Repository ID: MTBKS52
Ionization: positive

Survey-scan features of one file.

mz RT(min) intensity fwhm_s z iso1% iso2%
182.962 14.39 3.3e1 9 - - -
241.886 14.39 1.6e1 4 - - -
101.013 14.40 1.1e1 7 - - -
532.454 14.40 1.0e1 3 - - -
686.602 14.40 8.1e0 8 - - -
243.878 14.41 4.6e1 6 - - -
142.995 14.42 3.3e1 8 - - -
145.957 14.42 3.1e1 23 - - -
100.018 14.42 2.1e1 11 - - -
480.430 14.42 1.4e1 5 - - -
538.504 14.42 1.1e1 5 - - -
496.442 14.42 1.1e1 5 - - -
610.569 14.42 1.0e1 6 - - -
567.536 14.42 9.1e0 5 - - -
619.390 14.42 8.1e0 4 - - -
101.076 14.43 2.3e1 9 - - -
650.617 14.43 1.2e1 5 - - -
128.957 14.43 9.1e0 2 - - -
628.547 14.43 8.1e0 3 - - -
512.476 14.43 9.1e0 3 - - -
562.505 14.44 1.3e1 5 - - -
355.267 14.44 8.1e0 3 - - -
100.014 14.45 1.7e1 5 - - -
101.513 14.45 1.3e1 6 - - -
137.965 14.45 9.8e0 4 - - -
158.963 14.46 1.3e1 4 - - -
548.490 14.47 1.6e1 6 - - -
110.023 14.47 1.4e1 9 - - -
483.241 14.48 1.8e1 4 - - -
566.539 14.48 1.7e1 6 - - -
271.096 14.48 1.4e1 5 - - -
241.884 14.48 1.3e1 3 - - -
552.503 14.49 1.2e1 6 - - -
568.545 14.49 1.4e1 7 - - -
492.431 14.49 1.2e1 6 - - -
244.878 14.49 1.2e1 4 - - -
660.588 14.49 1.2e1 9 - - -
245.875 14.50 3.3e1 8 - - -
596.589 14.50 1.7e1 3 - - -
149.032 14.50 1.2e1 5 - - -
644.554 14.51 9.1e0 6 - - -
101.080 14.52 2.4e1 4 - - -
578.529 14.52 1.4e1 5 - - -
632.586 14.52 1.3e1 4 - - -
648.604 14.52 1.2e1 3 - - -
579.513 14.52 1.0e1 5 - - -
715.148 14.52 1.0e1 4 - - -
143.965 14.53 6.5e1 8 - - -
506.231 14.53 3.1e1 7 - - -
100.020 14.53 1.7e1 4 - - -
630.549 14.53 1.4e1 6 - - -
553.525 14.53 9.1e0 6 - - -
616.557 14.53 8.1e0 3 - - -
290.602 14.54 2.4e1 4 - - -
478.429 14.54 1.3e1 5 - - -
496.454 14.54 1.3e1 8 - - -
641.065 14.54 1.1e1 4 - - -
572.484 14.54 1.0e1 3 - - -
141.986 14.54 4.1e1 4 - - -
522.475 14.55 1.7e1 3 - - -
526.503 14.55 1.1e1 3 - - -
186.979 14.56 3.6e1 13 - - -
101.514 14.56 1.2e1 7 - - -
524.488 14.57 1.4e1 6 - - -
541.153 14.58 4.3e1 4 - - -
113.022 14.58 3.7e1 10 - - -
620.566 14.58 2.0e1 5 - - -
142.989 14.58 1.7e1 4 - - -
457.289 14.58 1.1e1 4 - - -
498.470 14.58 1.1e1 5 - - -
538.493 14.59 1.3e1 3 - - -
271.086 14.60 4.1e1 3 2 37 -
527.219 14.60 1.8e1 6 - - -
674.617 14.60 1.3e1 5 - - -
143.962 14.60 6.3e1 4 - - -
506.237 14.60 5.2e1 5 - - -
617.546 14.60 9.1e0 4 - - -
507.435 14.60 8.7e0 4 - - -
182.190 14.60 8.1e0 5 - - -
540.161 14.61 3.5e1 9 - - -
686.081 14.61 1.0e1 5 - - -
670.578 14.61 9.1e0 6 - - -
1023.372 14.61 9.1e0 4 - - -
648.598 14.62 1.7e1 4 - - -
165.992 14.62 1.2e1 5 - - -
450.383 14.62 1.1e1 4 - - -
988.454 14.63 9.1e0 5 - - -
270.589 14.64 2.3e1 10 - - -
542.171 14.64 1.8e1 5 - - -
660.589 14.64 1.5e1 5 - - -
549.483 14.64 1.2e1 6 - - -
506.442 14.65 2.3e1 4 - - -
468.441 14.65 1.6e1 6 - - -
291.600 14.65 1.5e1 3 - - -
530.443 14.65 9.3e0 5 - - -
137.970 14.65 8.1e0 6 - - -
541.159 14.65 6.1e1 10 - - -
243.880 14.65 5.4e1 10 - - -
271.090 14.65 3.5e1 6 - - -
562.495 14.65 2.2e1 5 - - -
578.536 14.65 2.0e1 6 - - -
619.558 14.65 1.1e1 5 - - -
602.526 14.66 1.2e1 5 - - -
967.461 14.66 1.0e1 5 - - -
674.594 14.66 9.3e0 5 - - -
529.363 14.67 1.7e1 2 - - -
648.611 14.67 1.7e1 7 - - -
646.574 14.67 1.6e1 5 - - -
144.984 14.67 1.5e1 4 - - -
580.170 14.67 1.2e1 4 - - -
633.386 14.67 1.1e1 3 - - -
114.018 14.67 1.0e1 11 - - -
639.076 14.68 3.1e1 6 - - -
520.456 14.68 2.0e1 8 - - -
527.208 14.68 2.0e1 10 - - -
433.209 14.69 1.9e1 4 - - -
574.512 14.69 1.1e1 3 - - -
502.195 14.69 9.1e0 4 - - -
507.235 14.70 2.9e1 7 - - -
965.470 14.70 2.4e1 7 1 50 -
634.593 14.70 2.1e1 8 - - -
270.592 14.70 2.0e1 6 - - -
987.418 14.70 1.6e1 7 1 50 38
726.407 14.70 1.3e1 2 - - -
504.429 14.70 1.2e1 4 - - -
158.959 14.70 7.7e0 4 - - -
442.403 14.70 7.3e0 5 - - -
540.512 14.71 2.4e1 7 - - -
636.601 14.71 1.7e1 5 - - -
590.522 14.71 1.7e1 4 - - -
685.076 14.71 1.6e1 4 - - -
639.087 14.71 2.6e1 15 - - -
548.483 14.71 2.1e1 6 - - -
101.511 14.71 1.6e1 3 - - -
312.251 14.72 2.9e1 7 - - -
467.243 14.72 2.8e1 6 - - -
608.602 14.72 1.8e1 5 - - -
579.522 14.72 1.3e1 6 - - -
649.624 14.72 1.1e1 4 - - -
604.545 14.73 2.1e1 7 - - -
578.161 14.73 1.6e1 3 - - -
607.141 14.73 1.5e1 8 - - -
664.625 14.73 1.2e1 4 - - -
538.141 14.74 9.1e0 3 - - -
101.076 14.75 2.9e1 14 - - -
540.170 14.75 2.8e1 11 - - -
468.430 14.75 2.3e1 4 - - -
588.504 14.75 1.8e1 4 - - -
581.524 14.75 1.1e1 4 - - -
484.467 14.76 1.5e1 6 - - -
101.017 14.76 1.2e1 4 - - -
511.469 14.76 8.7e0 7 - - -
570.469 14.76 1.5e1 7 - - -
110.024 14.76 1.4e1 14 - - -
490.410 14.76 1.0e1 8 - - -
546.466 14.77 1.5e1 9 - - -
156.990 14.77 1.0e1 9 - - -
621.584 14.77 1.0e1 5 - - -
735.431 14.77 9.1e0 5 - - -
561.479 14.77 8.1e0 3 - - -
223.979 14.78 2.4e1 4 - - -
610.591 14.78 2.1e1 6 - - -
527.201 14.78 2.1e1 4 - - -
165.991 14.78 1.8e1 8 - - -
603.526 14.78 1.2e1 4 - - -
605.549 14.78 1.2e1 4 - - -
141.987 14.79 4.0e1 11 - - -
510.469 14.79 3.1e1 6 - - -
536.495 14.79 2.3e1 4 - - -
538.494 14.79 2.1e1 3 - - -
630.541 14.79 2.0e1 4 - - -
636.584 14.79 1.7e1 4 - - -
874.461 14.79 1.3e1 4 - - -
485.249 14.79 1.3e1 5 - - -
709.044 14.79 7.4e0 5 - - -
245.879 14.80 2.7e1 8 - - -
554.529 14.80 2.1e1 4 - - -
523.464 14.81 1.0e1 6 - - -
449.248 14.82 2.8e1 7 - - -
634.578 14.82 2.5e1 4 - - -
290.600 14.82 1.7e1 6 - - -
516.437 14.82 1.0e1 4 - - -
576.517 14.82 2.0e1 6 - - -
101.013 14.82 1.3e1 5 - - -
578.176 14.82 1.2e1 4 - - -
594.556 14.83 2.7e1 8 - - -
618.560 14.83 2.4e1 6 - - -
574.492 14.83 1.7e1 5 - - -
100.963 14.83 1.1e1 4 - - -
767.388 14.84 1.5e1 4 - - -
544.454 14.84 1.4e1 4 - - -
313.887 14.84 1.4e1 7 - - -
573.468 14.84 1.2e1 4 - - -
556.456 14.84 9.1e0 5 - - -
506.443 14.85 2.6e1 6 - - -
144.995 14.85 1.2e1 5 - - -
493.429 14.86 1.0e1 6 - - -
100.970 14.86 9.1e0 6 - - -
311.247 14.87 5.3e1 5 - - -
564.516 14.87 2.6e1 9 1 47 -
452.381 14.87 1.1e1 4 - - -
142.993 14.87 3.9e1 8 - - -
145.960 14.87 3.7e1 10 - - -
550.501 14.87 3.5e1 10 - - -
638.612 14.87 1.6e1 8 - - -
428.398 14.87 8.1e0 4 - - -
284.905 14.88 4.7e1 5 - - -
520.464 14.88 2.5e1 3 - - -
512.484 14.88 1.6e1 4 - - -
542.179 14.88 1.6e1 3 - - -
521.455 14.88 1.4e1 8 - - -
510.467 14.89 2.7e1 5 - - -
634.582 14.89 2.1e1 5 - - -
632.564 14.89 2.0e1 4 - - -
579.522 14.89 1.5e1 3 - - -
529.220 14.89 1.3e1 5 - - -
270.083 14.90 2.5e1 4 - - -
767.418 14.90 1.2e1 4 - - -
568.543 14.91 2.3e1 13 - - -
648.597 14.91 1.9e1 9 - - -
470.439 14.91 1.5e1 4 - - -
604.538 14.92 2.8e1 9 - - -
554.534 14.92 2.3e1 4 - - -
518.441 14.92 2.2e1 7 - - -
565.508 14.92 1.3e1 2 - - -
302.965 14.93 2.9e1 5 - - -
567.525 14.93 1.8e1 5 - - -
110.026 14.93 1.7e1 10 - - -
224.983 14.93 1.1e1 5 - - -
273.167 14.93 1.0e1 5 - - -
524.488 14.93 3.3e1 7 - - -
566.540 14.93 3.1e1 4 - - -
628.541 14.93 1.3e1 6 - - -
630.548 14.94 2.1e1 4 - - -
496.458 14.95 3.1e1 9 - - -
165.993 14.95 2.6e1 11 - - -
285.904 14.95 9.1e0 5 - - -
622.579 14.96 3.6e1 9 - - -
634.595 14.96 2.7e1 4 - - -
644.567 14.96 2.0e1 5 - - -
542.166 14.96 1.5e1 3 - - -
113.974 14.96 1.4e1 5 - - -
125.972 14.96 1.2e1 9 - - -
686.608 14.96 9.7e0 5 - - -
111.696 14.96 8.1e0 3 - - -
182.961 14.97 5.1e1 4 - - -
592.529 14.97 3.0e1 7 - - -
144.986 14.97 3.0e1 7 - - -
302.972 14.97 2.5e1 4 - - -
672.593 14.97 1.7e1 7 - - -
158.962 14.97 1.5e1 3 - - -
183.959 14.97 1.0e1 9 - - -
636.590 14.98 2.7e1 5 - - -
590.521 14.98 2.7e1 7 - - -
646.585 14.98 2.5e1 5 - - -
376.300 14.98 1.6e1 7 - - -
767.382 14.98 1.4e1 5 - - -
149.025 14.98 1.1e1 9 - - -
603.536 14.98 1.0e1 2 - - -
215.885 14.98 8.7e0 2 - - -
440.406 14.98 8.0e0 4 - - -
578.530 14.98 2.9e1 4 - - -
482.449 14.98 2.7e1 5 - - -
606.564 14.98 2.5e1 3 - - -
156.993 14.98 2.3e1 5 - - -
662.616 14.98 2.1e1 10 - - -
635.585 14.98 1.9e1 5 - - -
124.971 14.98 1.2e1 8 - - -
291.607 14.98 1.2e1 5 - - -
110.968 14.98 8.5e0 3 - - -
524.483 14.99 3.3e1 3 - - -
616.538 14.99 2.3e1 3 - - -
607.563 14.99 1.8e1 8 - - -
282.267 14.99 1.7e1 3 - - -
562.494 15.00 2.7e1 7 - - -
602.525 15.00 2.2e1 5 - - -
633.575 15.00 2.1e1 8 - - -
600.498 15.00 1.8e1 3 - - -
114.018 15.00 1.7e1 11 - - -
651.622 15.00 1.5e1 4 - - -
544.186 15.00 1.2e1 5 - - -
548.478 15.01 3.5e1 6 1 54 -
498.479 15.01 2.6e1 9 - - -
690.650 15.01 1.8e1 4 - - -
553.511 15.01 1.8e1 7 - - -
490.408 15.01 1.4e1 5 - - -
577.512 15.01 1.4e1 6 - - -
572.487 15.01 1.3e1 5 - - -
582.447 15.01 1.0e1 4 - - -
538.503 15.02 4.0e1 5 - - -
594.553 15.02 3.8e1 8 - - -
165.989 15.02 3.3e1 4 - - -
449.244 15.02 3.0e1 7 - - -
101.015 15.02 2.7e1 10 - - -
138.980 15.02 2.0e1 6 - - -
513.474 15.02 1.4e1 5 - - -
186.979 15.03 6.2e1 8 - - -
182.964 15.03 5.0e1 7 - - -
592.542 15.03 3.1e1 6 - - -
302.964 15.03 3.1e1 3 - - -
674.613 15.03 2.2e1 8 - - -
117.963 15.03 2.2e1 12 - - -
567.543 15.03 2.1e1 4 - - -
628.533 15.03 1.5e1 4 - - -
229.137 15.03 1.0e1 4 - - -
508.246 15.03 5.2e1 6 - - -
467.248 15.03 3.5e1 15 - - -
534.479 15.03 3.3e1 2 - - -
554.532 15.03 2.7e1 4 - - -
494.781 15.03 1.9e1 6 - - -
599.407 15.03 1.8e1 3 - - -
468.437 15.03 1.7e1 5 - - -
569.545 15.03 1.4e1 3 - - -
732.664 15.03 1.4e1 4 - - -
516.416 15.03 1.3e1 4 - - -
736.417 15.03 1.0e1 4 - - -
522.477 15.04 4.3e1 5 - - -
223.986 15.04 3.9e1 17 - - -
606.551 15.04 3.0e1 3 - - -
530.435 15.04 1.4e1 6 - - -
589.522 15.04 1.3e1 4 - - -
629.128 15.04 1.2e1 4 - - -
576.512 15.05 3.4e1 11 - - -
110.023 15.05 2.0e1 7 - - -
113.973 15.05 1.8e1 10 - - -
623.594 15.05 1.6e1 5 - - -
631.563 15.05 1.4e1 5 - - -
146.989 15.05 1.4e1 6 - - -
546.466 15.06 3.5e1 8 - - -
449.239 15.06 2.9e1 6 - - -
600.507 15.06 2.1e1 3 - - -
570.548 15.06 1.8e1 6 - - -
241.881 15.06 1.6e1 5 - - -
620.576 15.07 3.6e1 4 - - -
114.022 15.07 3.0e1 7 - - -
664.622 15.07 2.8e1 7 - - -
535.465 15.07 1.9e1 7 - - -
927.181 15.07 1.4e1 4 - - -
730.478 15.07 1.4e1 5 - - -
304.962 15.07 1.3e1 4 - - -
285.908 15.07 8.1e0 5 - - -
101.513 15.08 4.6e1 37 - - -
138.983 15.08 3.4e1 3 - - -
580.187 15.08 1.5e1 5 - - -
608.569 15.09 3.8e1 4 - - -
509.249 15.09 1.9e1 8 - - -
103.964 15.09 1.7e1 4 - - -
927.168 15.09 1.5e1 7 - - -
661.613 15.09 1.4e1 5 - - -
538.164 15.09 1.3e1 4 - - -
538.493 15.09 4.2e1 4 - - -
582.554 15.09 3.3e1 5 - - -
659.578 15.09 1.7e1 8 - - -
591.525 15.09 1.6e1 4 - - -
165.993 15.10 4.6e1 15 - - -
508.457 15.10 4.2e1 12 - - -
534.462 15.10 3.3e1 4 - - -
468.427 15.10 2.1e1 6 - - -
575.496 15.10 1.4e1 3 - - -
562.502 15.11 3.8e1 4 - - -
580.542 15.11 3.7e1 9 - - -
286.897 15.11 2.6e1 5 - - -
549.484 15.11 2.1e1 4 - - -
635.590 15.11 1.6e1 4 - - -
124.970 15.11 1.2e1 5 - - -
101.513 15.12 4.6e1 37 - - -
566.539 15.12 3.7e1 6 - - -
622.565 15.12 3.5e1 4 - - -
554.400 15.12 3.3e1 3 - - -
302.972 15.12 3.2e1 4 - - -
494.440 15.12 2.8e1 4 - - -
506.448 15.12 2.8e1 4 - - -
532.443 15.12 2.5e1 3 - - -
526.510 15.12 2.4e1 5 - - -
634.578 15.12 2.4e1 3 - - -
167.988 15.12 1.9e1 6 - - -
590.534 15.13 3.6e1 7 - - -
662.605 15.13 2.4e1 4 - - -
641.091 15.13 1.6e1 3 - - -
273.159 15.13 1.4e1 4 - - -
111.279 15.13 9.4e0 4 - - -
593.548 15.14 2.2e1 3 - - -
716.658 15.14 1.2e1 3 - - -
657.567 15.14 1.2e1 7 - - -
560.487 15.14 3.4e1 11 - - -
632.576 15.14 3.2e1 4 - - -
662.628 15.14 3.1e1 7 - - -
546.471 15.14 2.9e1 5 - - -
256.901 15.14 2.4e1 2 - - -
595.572 15.14 1.9e1 6 - - -
511.478 15.14 1.5e1 11 - - -
975.478 15.14 1.5e1 4 - - -
485.474 15.14 1.1e1 5 - - -
606.554 15.15 3.9e1 5 - - -
142.990 15.15 3.7e1 9 - - -
496.461 15.15 3.1e1 4 - - -
684.607 15.15 1.5e1 5 - - -
689.641 15.15 1.1e1 6 - - -
522.479 15.16 4.4e1 5 - - -
114.020 15.16 3.8e1 19 - - -
